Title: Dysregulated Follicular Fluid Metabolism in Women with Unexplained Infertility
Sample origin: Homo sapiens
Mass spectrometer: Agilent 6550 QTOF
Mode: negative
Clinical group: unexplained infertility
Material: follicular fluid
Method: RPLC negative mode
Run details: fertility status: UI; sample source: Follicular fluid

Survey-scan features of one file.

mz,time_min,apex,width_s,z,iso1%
172.9554,4.55,4.6e2,25,-,-
176.9970,4.55,4.2e2,12,-,-
171.8295,4.55,4.2e2,12,-,-
254.7672,4.55,4.1e2,13,-,-
471.0049,4.55,3.9e2,18,-,-
353.1657,4.55,3.7e2,5,-,-
194.9285,4.55,3.4e2,5,-,-
256.7643,4.55,3.2e2,10,-,-
202.8275,4.55,3.2e2,10,-,-
207.0083,4.56,7.8e2,55,-,-
260.9961,4.56,7.2e2,16,-,-
181.8371,4.56,7.2e2,55,-,-
249.1118,4.56,4.5e2,15,-,-
446.9937,4.56,4.3e2,14,-,-
453.0137,4.56,4.1e2,15,-,-
197.0023,4.56,3.9e2,11,-,-
650.3281,4.56,3.8e2,13,-,-
359.1530,4.56,3.3e2,9,-,-
258.8148,4.56,3.3e2,9,-,-
358.9900,4.58,7.3e2,8,-,-
156.9514,4.58,7.2e2,27,-,-
244.9828,4.58,7.0e2,19,-,-
226.9939,4.58,5.7e2,26,-,-
300.9960,4.62,8.3e2,15,-,-
283.0008,4.62,5.1e2,10,-,-
443.0082,4.62,4.6e2,19,-,-
456.9941,4.62,4.5e2,15,-,-
426.1854,4.62,4.0e2,9,-,-
157.9073,4.62,3.8e2,11,-,-
150.8597,4.64,1.2e3,73,-,-
230.9845,4.64,7.5e2,14,-,-
202.9940,4.64,6.9e2,16,-,-
388.9898,4.64,6.1e2,12,-,-
260.9909,4.64,5.9e2,17,-,-
212.9977,4.64,5.1e2,11,-,-
231.0022,4.64,5.0e2,11,-,-
262.9928,4.66,8.0e2,33,-,-
125.8720,4.66,7.2e2,28,-,-
332.9930,4.66,6.4e2,22,-,-
225.8417,4.66,6.0e2,9,-,-
344.9950,4.66,5.9e2,23,-,-
418.9966,4.66,5.7e2,58,-,-
256.7684,4.66,5.3e2,13,-,-
245.0024,4.66,5.0e2,12,-,-
253.1424,4.66,4.9e2,22,-,-
242.0775,4.66,4.5e2,19,-,-
308.9923,4.67,8.8e2,27,-,-
384.9921,4.67,8.2e2,14,-,-
374.9888,4.67,7.1e2,27,-,-
316.2108,4.67,6.8e2,20,-,-
382.9940,4.67,6.3e2,8,-,-
346.8858,4.67,5.8e2,12,-,-
398.9995,4.67,5.7e2,15,-,-
449.0008,4.67,5.6e2,17,-,-
333.1425,4.67,5.4e2,6,-,-
182.9886,4.67,5.2e2,9,-,-
284.9864,4.67,5.1e2,13,-,-
142.9922,4.67,4.6e2,11,-,-
209.8279,4.67,4.2e2,15,-,-
271.1525,4.67,3.9e2,12,-,-
716.1852,4.67,3.6e2,11,-,-
472.9931,4.67,3.6e2,12,-,-
286.9889,4.71,9.3e2,19,-,-
326.9983,4.71,7.7e2,18,-,-
306.9876,4.71,7.5e2,7,-,-
405.0084,4.71,7.0e2,12,-,-
238.9935,4.71,6.5e2,11,-,-
370.9922,4.71,6.0e2,13,-,-
316.9972,4.71,5.4e2,16,-,-
454.9991,4.71,4.5e2,11,-,-
387.1843,4.71,3.6e2,11,-,-
269.1365,4.73,1.2e3,33,-,-
159.8443,4.73,1.1e3,113,-,-
292.9812,4.73,9.4e2,16,-,-
159.8585,4.73,6.9e2,12,-,-
364.9906,4.73,6.1e2,16,-,-
312.9897,4.73,5.8e2,22,-,-
255.1125,4.73,5.8e2,14,-,-
434.9952,4.73,5.2e2,7,-,-
132.9906,4.73,4.8e2,43,-,-
169.0105,4.73,4.3e2,16,-,-
170.8831,4.73,3.9e2,7,-,-
121.0281,4.73,3.4e2,13,-,-
116.0524,4.74,2.9e3,14,-,-
360.2359,4.74,2.2e3,18,1,17
264.9903,4.74,9.7e2,43,-,-
342.9889,4.74,7.7e2,20,-,-
240.9889,4.74,6.9e2,15,-,-
112.9041,4.74,6.6e2,46,-,-
450.9981,4.74,4.9e2,17,-,-
189.8681,4.74,4.5e2,49,-,-
155.9102,4.74,4.2e2,13,-,-
346.1639,4.74,4.1e2,8,-,-
157.8613,4.78,1.5e3,143,-,-
339.0063,4.78,9.5e2,12,-,-
122.8925,4.78,8.6e2,45,-,-
121.9196,4.78,8.2e2,21,-,-
358.9953,4.78,8.2e2,39,-,-
394.9854,4.78,7.7e2,16,-,-
455.0100,4.78,7.6e2,23,-,-
376.9849,4.78,7.3e2,11,-,-
348.9872,4.78,7.1e2,25,-,-
294.0343,4.78,6.9e2,16,-,-
165.8356,4.78,6.5e2,79,-,-
183.1381,4.78,6.1e2,42,-,-
221.1174,4.78,5.2e2,42,-,-
337.0290,4.78,4.7e2,14,-,-
645.1566,4.78,4.1e2,16,-,-
173.8388,4.84,1.0e3,55,-,-
325.1657,4.84,6.6e2,33,-,-
175.8353,4.84,6.5e2,25,-,-
332.9865,4.84,6.5e2,16,-,-
276.9910,4.84,6.4e2,25,-,-
263.0108,4.84,5.6e2,12,-,-
236.9969,4.84,5.5e2,12,-,-
270.9078,4.84,3.8e2,8,-,-
358.9901,4.85,8.5e2,13,-,-
396.9988,4.85,7.7e2,28,-,-
156.9540,4.85,7.4e2,51,-,-
449.0088,4.85,7.1e2,9,-,-
414.9918,4.85,5.8e2,22,-,-
261.0143,4.85,4.9e2,12,-,-
271.0181,4.85,3.7e2,18,-,-
205.8378,4.87,1.3e3,129,-,-
136.8631,4.87,1.0e3,30,-,-
401.1922,4.87,9.9e2,14,-,-
180.9880,4.87,9.6e2,69,-,-
282.9817,4.87,9.1e2,29,-,-
218.9873,4.87,7.7e2,75,-,-
399.0037,4.87,7.7e2,21,-,-
278.0576,4.87,7.7e2,10,-,-
402.9958,4.87,6.7e2,23,-,-
234.9912,4.87,6.4e2,18,-,-
354.9910,4.87,6.2e2,11,-,-
160.9148,4.87,6.1e2,33,-,-
424.9944,4.87,5.2e2,28,-,-
315.1788,4.87,4.8e2,29,-,-
225.1482,4.87,4.5e2,20,-,-
359.1557,4.87,4.5e2,16,-,-
187.8703,4.91,2.2e3,135,-,-
220.0995,4.91,2.2e3,10,-,-
340.9988,4.91,7.6e2,21,-,-
440.9966,4.91,7.1e2,18,-,-
235.1301,4.91,6.9e2,13,-,-
428.9988,4.91,6.5e2,17,-,-
152.9959,4.91,6.3e2,13,-,-
427.0004,4.91,6.1e2,13,-,-
438.9986,4.91,6.1e2,35,-,-
171.0185,4.91,5.2e2,27,-,-
671.3407,4.91,4.6e2,14,-,-
330.0024,4.91,3.8e2,8,-,-
221.0035,4.91,3.5e2,22,-,-
223.8443,4.92,2.9e3,127,-,-
220.1441,4.92,2.7e3,32,-,-
134.8660,4.92,2.1e3,6,-,-
177.8426,4.92,1.5e3,115,-,-
172.9249,4.92,1.0e3,29,-,-
294.9903,4.92,7.1e2,29,-,-
142.9484,4.92,7.1e2,104,-,-
285.1265,4.92,6.9e2,31,-,-
437.0130,4.92,6.6e2,34,-,-
178.8317,4.92,5.3e2,30,-,-
381.1842,4.92,4.2e2,12,-,-
222.9940,4.92,4.1e2,6,-,-
394.9808,4.94,1.0e3,22,-,-
370.9905,4.94,7.1e2,10,-,-
262.9902,4.94,6.8e2,16,-,-
251.0915,4.94,5.9e2,15,-,-
208.9016,4.94,4.9e2,11,-,-
168.9479,4.94,4.1e2,79,-,-
185.8732,4.96,2.9e3,191,-,-
336.9925,4.96,8.8e2,39,-,-
306.9927,4.96,8.3e2,13,-,-
194.0802,4.96,7.7e2,23,-,-
346.9921,4.96,7.0e2,25,-,-
506.1553,4.96,6.3e2,25,-,-
473.0040,4.96,5.6e2,26,-,-
126.9022,4.96,5.3e2,34,-,-
283.1492,4.96,4.3e2,23,-,-
367.1246,4.96,3.3e2,20,-,-
330.1489,4.96,3.2e2,15,-,-
221.1516,5.00,1.9e3,16,-,-
186.8735,5.00,1.1e3,122,-,-
220.8486,5.00,1.0e3,60,-,-
302.9880,5.00,9.7e2,32,-,-
164.0792,5.00,6.8e2,11,-,-
258.8164,5.00,6.0e2,31,-,-
207.0038,5.00,4.7e2,18,-,-
127.8690,5.00,4.6e2,25,-,-
221.1493,5.02,1.6e3,13,-,-
253.1416,5.02,1.4e3,27,-,-
329.1512,5.02,1.3e3,32,-,-
230.9893,5.02,1.0e3,13,-,-
300.9947,5.02,8.3e2,11,-,-
380.9921,5.02,7.1e2,29,-,-
786.2254,5.02,6.9e2,12,-,-
250.9940,5.02,6.5e2,13,-,-
239.1272,5.02,5.1e2,23,-,-
377.1681,5.02,4.9e2,28,-,-
202.8015,5.02,4.0e2,13,-,-
757.2723,5.02,3.4e2,7,-,-
348.9925,5.06,9.9e2,26,-,-
419.0026,5.06,9.4e2,9,-,-
207.1368,5.06,8.6e2,33,-,-
284.9971,5.06,8.4e2,20,-,-
190.9946,5.06,6.6e2,24,-,-
207.1036,5.06,5.2e2,19,-,-
258.9826,5.06,4.7e2,16,-,-
176.9186,5.06,3.8e2,22,-,-
231.0024,5.07,7.1e2,17,-,-
246.9994,5.07,7.1e2,25,-,-
406.9994,5.07,6.2e2,11,-,-
210.9974,5.07,5.9e2,58,-,-
137.8908,5.07,5.7e2,17,-,-
209.8323,5.07,5.4e2,75,-,-
223.0976,5.07,5.2e2,53,-,-
166.9918,5.07,5.1e2,68,-,-
168.9923,5.07,4.6e2,40,-,-
121.0285,5.07,3.7e2,22,-,-
236.1026,5.09,3.6e3,29,-,-
309.1674,5.09,3.3e3,64,1,21
290.9897,5.09,7.9e2,13,-,-
505.0060,5.09,5.3e2,4,-,-
195.1384,5.09,4.9e2,17,-,-
387.1810,5.09,4.6e2,13,-,-
339.1800,5.09,3.5e2,10,-,-
287.1469,5.11,2.0e3,21,-,-
235.1342,5.11,1.0e3,42,-,-
225.8440,5.11,9.2e2,116,-,-
268.9868,5.11,8.3e2,10,-,-
294.9831,5.11,7.4e2,12,-,-
296.9888,5.11,7.3e2,34,-,-
480.9897,5.11,5.8e2,15,-,-
467.0001,5.11,5.1e2,37,-,-
301.1156,5.11,4.7e2,5,-,-
209.1525,5.12,2.7e3,21,-,-
206.9883,5.12,7.2e2,20,-,-
272.9884,5.12,6.6e2,14,-,-
246.9915,5.12,6.3e2,5,-,-
229.1412,5.12,6.3e2,24,-,-
451.0342,5.12,4.8e2,14,-,-
132.8796,5.14,2.2e3,9,-,-
198.9527,5.14,1.6e3,119,-,-
232.9850,5.14,8.4e2,63,-,-
258.9184,5.14,6.1e2,35,-,-
493.0079,5.14,6.0e2,36,-,-
477.0117,5.14,4.7e2,5,-,-
407.2040,5.14,3.8e2,8,-,-
417.1666,5.14,3.5e2,8,-,-
155.8641,5.16,2.9e3,284,-,-
441.1105,5.16,9.2e2,40,-,-
302.9912,5.16,8.7e2,6,-,-
264.9874,5.16,8.4e2,11,-,-
410.9986,5.16,7.8e2,30,-,-
405.0062,5.16,7.7e2,13,-,-
212.9976,5.16,6.4e2,34,-,-
212.8937,5.16,5.2e2,23,-,-
232.9211,5.16,4.8e2,10,-,-
184.8755,5.19,1.8e3,105,-,-
156.9556,5.19,7.8e2,11,-,-
143.8656,5.19,7.1e2,53,-,-
403.1538,5.19,6.8e2,16,-,-
164.9264,5.19,5.8e2,24,-,-
377.1588,5.19,5.4e2,13,-,-
313.1129,5.19,5.0e2,24,-,-
256.7662,5.19,4.9e2,25,-,-
144.9908,5.19,4.8e2,36,-,-
443.1095,5.19,4.7e2,24,-,-
519.0097,5.19,4.2e2,13,-,-
338.9924,5.23,1.1e3,29,-,-
285.1242,5.23,9.6e2,22,-,-
262.9945,5.23,8.0e2,29,-,-
143.8862,5.23,7.8e2,33,-,-
341.1951,5.23,6.1e2,55,-,-
152.9937,5.23,5.1e2,14,-,-
355.1595,5.23,5.1e2,12,-,-
253.8240,5.23,4.6e2,16,-,-
157.9072,5.23,4.6e2,30,-,-
242.0786,5.23,4.1e2,37,-,-
285.1663,5.23,3.7e2,11,-,-
242.1736,5.27,2.7e3,21,-,-
266.9849,5.27,1.8e3,45,-,-
455.0097,5.27,1.1e3,12,-,-
471.0031,5.27,7.6e2,13,-,-
446.9961,5.27,6.7e2,14,-,-
213.1475,5.27,6.0e2,22,-,-
393.1651,5.27,5.5e2,16,-,-
348.8869,5.27,3.9e2,41,-,-
937.2400,5.27,3.5e2,11,-,-
399.1766,5.28,1.5e3,29,-,-
435.0031,5.28,9.2e2,18,-,-
310.1735,5.28,7.9e2,10,-,-
302.9854,5.28,7.6e2,13,-,-
244.9855,5.28,7.4e2,18,-,-
186.9989,5.28,7.2e2,14,-,-
198.9979,5.28,4.7e2,11,-,-
432.0071,5.28,4.5e2,10,-,-
236.8952,5.28,3.4e2,12,-,-
314.9881,5.30,1.2e3,20,-,-
222.9972,5.30,8.7e2,24,-,-
196.9821,5.30,7.9e2,12,-,-
229.1431,5.30,5.3e2,20,-,-
375.1514,5.30,4.9e2,12,-,-
209.0024,5.30,4.2e2,13,-,-
292.9836,5.32,1.3e3,70,-,-
300.9910,5.32,1.2e3,14,-,-
382.9956,5.32,8.9e2,26,-,-
218.9857,5.32,8.2e2,41,-,-
158.8922,5.32,7.9e2,50,-,-
252.9915,5.32,7.4e2,9,-,-
176.9234,5.32,6.9e2,28,-,-
478.9915,5.32,6.7e2,13,-,-
451.0355,5.32,6.7e2,17,-,-
495.0140,5.32,5.9e2,12,-,-
188.9950,5.32,4.9e2,43,-,-
415.1405,5.32,3.7e2,5,-,-
336.9882,5.33,1.2e3,22,-,-
268.9849,5.33,9.5e2,11,-,-
372.9929,5.33,9.2e2,9,-,-
283.1532,5.33,9.0e2,33,-,-
420.9954,5.33,7.9e2,27,-,-
274.9919,5.33,7.3e2,20,-,-
279.1259,5.33,6.5e2,32,-,-
313.8772,5.33,6.0e2,31,-,-
164.9959,5.33,5.9e2,48,-,-
389.1634,5.33,5.5e2,14,-,-
234.9994,5.33,5.5e2,14,-,-
339.1711,5.33,5.1e2,9,-,-
168.9898,5.33,5.1e2,25,-,-
411.1537,5.33,4.6e2,8,-,-
265.8488,5.33,4.4e2,20,-,-
366.9976,5.35,8.6e2,40,-,-
323.0109,5.35,8.6e2,14,-,-
142.9911,5.35,7.3e2,40,-,-
194.9876,5.35,6.8e2,47,-,-
325.1637,5.35,5.2e2,8,-,-
340.9938,5.39,1.2e3,22,-,-
417.0029,5.39,1.1e3,36,-,-
344.9925,5.39,9.3e2,42,-,-
260.9923,5.39,8.5e2,21,-,-
380.1391,5.39,8.4e2,9,-,-
344.1579,5.39,8.1e2,18,-,-
262.7819,5.39,6.3e2,32,-,-
171.8328,5.39,5.4e2,103,-,-
346.1493,5.39,5.1e2,22,-,-
523.0093,5.39,4.5e2,12,-,-
300.0366,5.42,1.7e3,23,-,-
318.9880,5.42,1.5e3,59,-,-
282.9836,5.42,1.2e3,15,-,-
165.0897,5.42,9.2e2,13,-,-
346.8891,5.42,9.1e2,182,-,-
178.9917,5.42,9.0e2,35,-,-
308.9952,5.42,8.7e2,18,-,-
515.2805,5.42,7.3e2,10,-,-
165.8365,5.42,6.9e2,58,-,-
487.0032,5.42,6.5e2,12,-,-
263.8512,5.42,5.0e2,63,-,-
385.1626,5.44,1.7e3,9,-,-
400.9949,5.44,1.1e3,24,-,-
460.9983,5.44,8.3e2,38,-,-
471.0093,5.44,8.1e2,9,-,-
485.0106,5.44,7.0e2,19,-,-
206.9896,5.44,6.8e2,9,-,-
447.2028,5.44,6.1e2,22,-,-
134.0723,5.45,1.4e3,18,-,-
490.9616,5.45,1.2e3,45,-,-
328.9919,5.45,1.1e3,13,-,-
505.2344,5.45,1.1e3,18,-,-
408.9928,5.45,1.0e3,52,-,-
449.0020,5.45,9.2e2,14,-,-
178.0629,5.45,8.6e2,24,-,-
485.0024,5.45,8.6e2,22,-,-
465.0069,5.45,8.4e2,18,-,-
533.0038,5.45,4.7e2,19,-,-
141.8677,5.49,1.3e3,83,-,-
401.1924,5.49,1.1e3,18,-,-
469.0075,5.49,9.9e2,18,-,-
274.9947,5.49,9.2e2,13,-,-
320.1594,5.49,8.9e2,5,-,-
299.1856,5.49,7.0e2,13,-,-
230.8615,5.49,6.3e2,64,-,-
389.1773,5.49,5.8e2,14,-,-
408.9893,5.51,1.1e3,19,-,-
346.9952,5.51,1.1e3,29,-,-
426.9927,5.51,1.0e3,15,-,-
174.9205,5.51,9.5e2,93,-,-
366.9967,5.51,9.4e2,8,-,-
141.0903,5.51,8.3e2,7,-,-
467.0071,5.51,7.6e2,26,-,-
241.1427,5.51,7.6e2,32,-,-
495.0169,5.51,7.4e2,8,-,-
519.0017,5.51,6.2e2,18,-,-
537.0095,5.51,4.3e2,7,-,-
228.8638,5.52,1.8e3,145,-,-
306.9939,5.52,1.2e3,6,-,-
433.0046,5.52,1.1e3,28,-,-
296.9938,5.52,1.1e3,37,-,-
194.8922,5.52,7.8e2,52,-,-
126.9032,5.52,6.1e2,12,-,-
541.0197,5.52,4.8e2,12,-,-
